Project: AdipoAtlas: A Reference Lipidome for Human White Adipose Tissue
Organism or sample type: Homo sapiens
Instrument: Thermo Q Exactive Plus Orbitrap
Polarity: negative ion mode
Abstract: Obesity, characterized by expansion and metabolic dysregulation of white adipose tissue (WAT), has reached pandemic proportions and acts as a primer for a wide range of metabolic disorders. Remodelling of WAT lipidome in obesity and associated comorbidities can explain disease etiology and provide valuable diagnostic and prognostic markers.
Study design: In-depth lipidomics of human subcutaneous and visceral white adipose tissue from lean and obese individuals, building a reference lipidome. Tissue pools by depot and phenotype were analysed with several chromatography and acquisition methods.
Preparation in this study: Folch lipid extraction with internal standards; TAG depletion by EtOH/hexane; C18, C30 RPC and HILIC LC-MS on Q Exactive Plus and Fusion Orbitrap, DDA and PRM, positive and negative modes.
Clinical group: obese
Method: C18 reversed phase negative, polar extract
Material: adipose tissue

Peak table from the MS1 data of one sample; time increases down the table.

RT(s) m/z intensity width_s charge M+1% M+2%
84 265.875 1.1e5 10 - - -
84 191.932 5.1e4 63 - - -
84 152.035 2.5e5 11 1 11 -
84 237.070 1.9e5 10 - - -
84 269.001 1.0e5 9 - - -
84 125.097 6.3e4 19 - - -
84 159.887 6.1e4 15 - - -
84 431.973 3.9e4 7 - - -
85 302.961 4.2e5 9 - - -
85 169.087 2.4e5 22 1 15 -
85 187.874 1.3e5 47 - - -
85 146.923 1.1e5 25 - - -
85 301.967 8.1e4 10 - - -
85 371.901 6.7e4 180 - - -
85 353.161 6.7e4 9 - - -
85 172.106 4.2e4 21 - - -
85 181.974 3.7e4 10 - - -
86 197.902 2.6e5 52 - - -
86 150.983 2.5e5 200 - - -
86 199.134 2.0e5 9 1 13 -
86 189.871 8.3e4 47 - - -
86 312.991 7.8e4 10 - - -
86 217.144 6.3e4 12 - - -
86 329.233 6.0e4 11 - - -
86 308.864 3.9e4 43 - - -
86 300.031 4.3e4 9 - - -
86 375.843 4.2e4 45 - - -
87 205.936 4.7e4 54 - - -
88 171.103 4.2e5 19 - - -
89 280.192 1.0e5 17 - - -
89 249.153 5.9e4 9 - - -
89 113.926 4.6e4 76 - - -
89 288.937 4.4e4 13 - - -
89 223.902 4.4e4 43 - - -
89 188.951 4.1e4 6 - - -
89 217.865 6.1e5 51 - - -
89 225.897 6.0e5 102 - - -
89 129.936 2.0e5 76 - - -
89 123.902 1.4e5 58 - - -
89 199.899 1.1e5 47 - - -
89 187.942 8.9e4 178 - - -
89 163.941 6.6e4 52 - - -
89 148.919 5.3e4 151 - - -
89 129.867 4.9e4 47 - - -
91 157.863 4.9e4 44 - - -
91 166.051 9.5e4 13 - - -
91 117.919 4.7e4 85 - - -
92 115.921 1.2e6 38 - - -
92 211.088 9.8e5 15 - - -
92 174.926 7.6e4 53 - - -
92 125.899 4.5e4 49 - - -
92 395.005 4.4e4 14 - - -
92 117.929 2.6e5 85 - - -
92 119.907 7.2e4 74 - - -
92 118.927 7.1e4 72 - - -
92 350.010 4.3e4 11 - - -
93 262.933 4.9e4 14 - - -
93 114.934 1.2e5 77 - - -
93 247.064 5.1e4 14 - - -
95 179.071 4.4e4 15 - - -
95 211.134 8.2e4 14 - - -
95 199.851 3.8e4 44 - - -
96 257.093 2.9e5 14 1 17 -
96 289.069 1.1e5 13 - - -
96 219.863 9.6e4 47 - - -
96 215.868 8.8e5 51 1 3 -
96 173.926 5.6e5 81 1 3 -
96 297.107 4.4e5 12 1 19 7
96 212.091 1.5e5 14 - - -
96 134.895 1.5e5 80 - - -
96 209.834 1.2e5 45 - - -
96 298.202 4.7e4 17 - - -
96 359.871 3.9e4 42 - - -
97 207.931 5.4e5 102 - - -
97 163.897 1.4e5 68 - - -
97 101.934 9.8e4 81 - - -
97 134.988 8.2e4 109 - - -
97 228.960 6.5e4 209 - - -
97 233.931 5.5e4 57 - - -
97 136.892 5.0e4 43 - - -
97 152.978 6.0e4 95 - - -
97 239.903 5.9e4 53 - - -
98 179.936 4.7e4 48 - - -
98 236.929 3.9e4 43 - - -
99 288.937 5.1e4 11 - - -
100 125.873 4.1e5 51 - - -
100 207.103 6.5e4 13 - - -
100 307.856 8.4e4 85 - - -
101 231.932 2.1e5 195 - - -
101 192.929 1.5e5 245 - - -
101 339.074 6.6e4 12 - - -
101 163.847 6.6e4 43 - - -
101 195.811 4.7e4 34 - - -
101 176.962 7.3e4 184 - - -
102 127.870 2.6e5 51 - - -
102 103.920 7.7e4 57 - - -
102 148.939 5.4e4 178 - - -
102 338.859 5.6e4 52 - - -
102 405.191 5.2e4 12 - - -
103 146.923 1.2e5 30 - - -
103 229.874 7.7e4 52 - - -
103 227.894 2.0e5 50 - - -
103 236.078 1.2e5 13 - - -
103 213.150 3.8e4 39 - - -
104 235.926 7.5e5 109 - - -
104 213.873 6.2e4 49 - - -
104 147.942 3.9e4 7 - - -
104 404.188 1.5e5 13 - - -
105 122.894 5.8e4 50 - - -
105 295.091 5.2e4 13 - - -
105 246.886 4.3e4 43 - - -
105 388.207 3.7e4 10 - - -
105 173.118 3.3e5 12 - - -
105 196.885 5.8e4 107 - - -
105 288.937 5.2e4 5 - - -
106 193.087 1.7e5 12 1 13 -
106 135.031 1.3e5 13 - - -
106 229.144 8.3e4 13 - - -
107 253.145 8.9e4 17 - - -
108 161.850 6.7e4 42 - - -
108 197.808 5.7e4 35 - - -
108 219.845 5.0e4 126 - - -
108 270.207 4.3e4 12 - - -
109 205.840 3.8e5 45 - - -
109 144.923 2.7e5 71 - - -
109 165.894 4.7e4 50 - - -
109 207.837 3.7e5 44 - - -
109 261.107 7.7e4 12 - - -
110 177.092 4.8e4 13 - - -
110 288.937 5.6e4 8 - - -
111 295.155 3.8e4 16 - - -
112 336.859 4.8e4 5 - - -
113 160.957 6.5e4 11 - - -
114 365.090 4.7e4 24 - - -
114 162.954 4.6e4 10 - - -
116 293.087 1.4e5 12 1 17 -
117 288.937 6.0e4 3 - - -
117 201.150 4.2e4 28 - - -
119 288.936 6.2e4 2 - - -
121 214.051 5.2e4 15 - - -
121 398.302 4.0e4 9 - - -
125 293.167 7.4e4 5 - - -
126 288.937 5.8e4 9 - - -
129 441.106 3.7e4 14 - - -
129 211.134 1.1e5 16 1 15 -
129 293.184 5.9e4 12 - - -
130 237.109 1.1e5 13 - - -
130 223.134 6.5e4 13 - - -
130 361.163 1.1e6 12 - - -
130 418.041 3.3e5 13 - - -
130 420.038 2.1e5 13 - - -
130 381.150 1.8e5 13 1 26 -
130 220.146 1.8e5 13 - - -
130 387.286 1.2e5 12 - - -
130 461.088 1.1e5 13 - - -
130 497.138 8.8e4 14 1 21 -
130 293.167 8.8e4 10 1 20 -
130 429.073 6.6e4 14 - - -
130 267.160 6.1e4 17 - - -
130 383.072 5.1e4 12 - - -
130 609.341 5.1e4 8 - - -
130 433.093 5.0e4 12 - - -
130 353.131 4.5e4 12 - - -
131 438.098 2.6e5 14 1 22 -
131 611.317 8.3e4 10 1 52 -
131 401.103 4.9e4 10 - - -
131 422.035 3.9e4 12 - - -
131 221.155 5.3e5 12 1 18 -
131 331.150 4.3e4 12 - - -
132 587.359 7.5e4 7 - - -
132 419.044 5.7e4 14 - - -
132 413.125 5.0e4 14 - - -
132 236.105 8.3e5 12 - - -
132 309.171 6.9e5 17 - - -
132 409.145 4.6e5 13 1 23 -
132 428.069 3.4e5 13 - - -
132 362.167 1.9e5 12 - - -
132 393.101 1.7e5 12 1 21 -
132 423.134 1.6e5 13 - - -
132 351.134 1.3e5 13 1 21 -
132 491.121 1.2e5 12 - - -
132 378.153 8.2e4 12 - - -
132 209.155 7.0e4 15 - - -
132 377.137 5.1e4 12 - - -
132 391.074 5.1e4 9 - - -
132 559.108 5.1e4 13 - - -
132 419.122 4.9e4 13 - - -
132 565.125 3.8e4 12 - - -
133 429.150 2.7e5 13 1 23 -
133 329.153 1.3e5 12 - - -
133 430.066 1.3e5 13 - - -
133 376.098 1.1e5 12 - - -
133 422.104 8.0e4 13 - - -
133 272.036 7.6e4 11 - - -
133 529.075 6.3e4 12 - - -
133 640.270 5.6e4 9 - - -
133 295.179 5.5e4 13 - - -
133 337.183 4.9e4 12 - - -
133 279.160 4.4e4 13 - - -
133 187.134 1.6e5 15 1 18 -
134 310.174 1.2e5 18 - - -
134 377.158 4.6e4 17 - - -
135 288.937 5.7e4 8 - - -
136 210.077 6.3e4 13 - - -
139 195.139 2.7e5 13 1 15 -
140 395.244 2.2e5 15 1 26 -
140 307.116 1.0e5 12 - - -
143 201.150 4.6e4 17 - - -
144 132.868 1.1e6 68 - - -
144 320.886 2.1e5 131 - - -
144 558.119 7.2e4 11 - - -
144 322.887 5.6e4 202 - - -
145 538.062 5.1e4 15 - - -
145 459.203 3.9e4 14 - - -
146 146.939 8.8e5 64 - - -
146 548.091 7.8e4 11 - - -
146 288.937 6.7e4 12 - - -
147 227.129 7.3e4 14 - - -
148 515.070 4.5e4 18 - - -
149 295.155 4.0e4 16 - - -
150 215.165 4.8e4 13 - - -
150 146.923 1.2e5 117 - - -
150 207.919 5.5e4 77 - - -
151 194.082 2.1e5 12 1 13 -
151 288.937 6.2e4 3 - - -
151 336.859 6.2e4 40 - - -
152 112.986 1.1e6 4 - - -
152 456.861 9.0e4 96 - - -
153 194.924 6.6e4 193 - - -
153 161.850 5.4e4 57 - - -
155 288.937 6.5e4 4 - - -
156 388.874 1.1e5 140 - - -
157 249.150 9.2e4 21 - - -
157 310.858 5.8e4 66 - - -
157 313.239 4.8e4 30 - - -
157 427.858 4.1e4 120 - - -
158 197.808 4.4e4 39 - - -
158 232.764 1.3e5 72 - - -
158 288.937 6.8e4 3 - - -
159 132.868 1.1e6 16 - - -
159 249.978 2.7e5 219 - - -
159 239.949 1.4e5 160 - - -
159 311.223 1.4e5 21 - - -
159 230.766 1.2e5 62 - - -
159 234.761 1.0e5 68 - - -
159 304.909 5.2e4 68 - - -
160 288.937 6.5e4 2 - - -
160 524.849 6.2e4 85 - - -
160 389.977 4.4e4 20 - - -
160 197.890 4.3e4 49 - - -
162 112.986 1.2e6 9 - - -
163 288.937 6.9e4 5 - - -
164 267.197 1.5e5 11 1 23 -
164 170.871 1.5e5 103 - - -
164 241.946 4.7e4 85 - - -
165 164.836 5.0e4 89 - - -
167 329.991 4.8e4 11 - - -
167 293.087 1.4e5 20 1 19 -
167 288.936 6.2e4 5 - - -
168 286.051 2.4e5 11 1 10 -
168 325.202 6.4e4 14 1 24 -
168 311.186 4.6e4 12 - - -
168 317.965 3.8e4 12 - - -
169 276.022 4.3e4 9 - - -
169 327.994 6.9e4 10 - - -
170 291.103 4.4e4 11 - - -
171 162.839 1.5e5 110 - - -
171 229.920 6.2e4 93 - - -
171 260.916 5.0e4 212 - - -
172 297.153 4.7e5 18 1 17 5
172 187.861 4.2e4 60 - - -
172 157.123 8.2e4 13 - - -
172 231.917 4.2e4 93 - - -
172 265.157 3.8e4 2 - - -
173 395.106 7.8e4 14 1 20 -
173 266.147 3.8e4 11 - - -
173 288.936 6.4e4 4 - - -
173 479.066 5.2e4 11 - - -
174 333.135 7.2e5 13 1 13 -
174 401.123 1.8e5 11 1 13 -
174 160.842 1.6e5 106 - - -
174 350.125 1.6e5 13 1 14 -
174 323.107 1.2e5 11 - - -
174 469.110 8.0e4 11 1 26 -
174 463.093 6.6e4 10 - - -
174 553.285 4.9e4 9 - - -
174 531.081 4.5e4 10 - - -
174 336.859 4.1e4 18 - - -
174 365.140 4.2e4 17 - - -
175 411.078 5.6e4 12 - - -
175 515.070 4.9e4 13 - - -
176 437.254 2.5e5 14 1 25 -
178 265.157 4.0e4 23 - - -
179 288.937 7.1e4 7 - - -
181 547.042 5.0e4 9 - - -
183 171.139 8.2e4 20 - - -
184 293.140 6.4e4 14 - - -
187 288.937 7.5e4 6 - - -
187 239.165 4.5e4 22 - - -
190 239.067 1.0e5 11 - - -
190 660.168 4.2e4 14 1 48 -
190 309.207 4.2e4 16 - - -
190 277.181 2.7e5 10 1 19 -
190 104.947 1.9e5 15 - - -
192 322.166 5.8e4 13 - - -
193 288.937 6.9e4 5 - - -
197 328.904 9.0e4 302 - - -
199 288.937 8.3e4 7 - - -
199 295.174 5.3e4 13 - - -
199 293.212 5.1e4 16 - - -
199 356.924 3.8e4 17 - - -
200 416.106 5.6e4 13 - - -
204 288.937 8.1e4 4 - - -
204 266.140 4.1e4 24 - - -
204 458.861 3.9e4 151 - - -
205 339.218 4.9e4 13 - - -
206 288.936 7.3e4 2 - - -
206 501.100 6.1e4 12 - - -
206 330.899 4.2e4 144 - - -
206 390.874 4.0e4 189 - - -
206 299.919 4.9e4 90 - - -
206 356.925 3.7e4 13 - - -
209 277.144 5.8e4 9 - - -
211 450.926 5.9e4 14 - - -
212 295.228 1.7e5 12 - - -
214 288.937 8.3e4 11 - - -
214 204.957 3.8e4 186 - - -
214 303.154 1.9e5 11 - - -
214 394.296 1.7e5 12 1 26 -
214 257.166 4.3e4 11 - - -
215 547.042 6.2e4 12 - - -
216 247.170 1.1e5 12 - - -
216 300.067 9.0e4 12 - - -
216 433.267 5.4e4 11 1 29 -
216 447.144 5.2e4 20 - - -
216 304.157 4.1e4 9 - - -
217 379.156 1.6e5 18 1 24 -
218 271.228 5.6e4 29 - - -
220 479.265 6.0e4 12 - - -
220 393.250 5.2e4 10 - - -
220 221.025 8.1e4 348 - - -
221 377.162 1.1e5 11 1 19 -
221 309.174 8.9e5 12 1 15 1
221 279.163 4.3e4 11 - - -
222 291.160 6.3e4 13 - - -
223 315.254 1.2e5 12 - - -
223 415.318 4.4e4 11 - - -
225 294.953 1.2e5 54 - - -
225 326.205 8.2e4 11 - - -
225 367.185 3.9e4 15 - - -
226 206.973 1.1e6 62 - - -
226 325.202 3.4e5 12 - - -
227 167.837 8.2e4 154 - - -
227 169.833 6.9e4 150 - - -
232 353.143 4.0e4 10 - - -
232 481.365 4.6e4 11 - - -
234 477.293 5.7e4 11 - - -
238 288.937 9.8e4 21 1 16 -
242 521.319 4.3e4 10 1 30 -
243 288.937 1.0e5 7 - - -
245 108.979 6.3e4 10 - - -
245 243.196 4.0e4 10 - - -
246 221.155 1.1e5 10 - - -
246 353.200 5.4e5 12 1 18 4
246 295.228 3.0e5 16 1 21 -
246 421.188 5.9e4 12 - - -
249 288.936 9.6e4 2 - - -
253 277.181 1.2e6 11 1 19 -
253 288.937 8.7e4 3 - - -
253 293.212 6.9e4 26 - - -
254 345.168 1.1e5 11 1 20 -
254 288.936 7.9e4 2 - - -
259 172.830 4.0e4 200 - - -
260 421.227 3.8e5 13 1 21 4
260 397.226 2.5e5 12 1 20 -
260 489.214 4.9e4 9 - - -
260 339.218 7.9e4 11 1 23 -
262 356.924 4.7e4 53 - - -
263 234.150 4.0e4 10 - - -
263 288.937 9.4e4 11 - - -
266 393.172 1.8e5 17 - - -
266 461.159 6.8e4 16 - - -
267 170.833 7.8e4 184 - - -
267 529.147 4.2e4 12 - - -
268 394.175 3.9e4 17 - - -
269 441.253 1.4e5 10 1 22 -
270 327.180 7.3e4 17 - - -
270 288.937 1.1e5 12 - - -
273 168.836 4.6e4 190 - - -
274 297.243 1.8e5 15 - - -
274 361.167 1.5e5 11 - - -
274 293.179 1.1e6 11 1 14 4
274 485.279 8.7e4 10 1 24 -
274 429.154 5.1e4 9 - - -
276 298.247 4.4e4 15 - - -
278 319.228 1.9e5 12 1 24 -
278 538.315 8.9e4 17 - - -
284 356.924 4.8e4 39 - - -
288 206.973 9.4e5 40 - - -
289 357.207 3.1e5 9 - - -
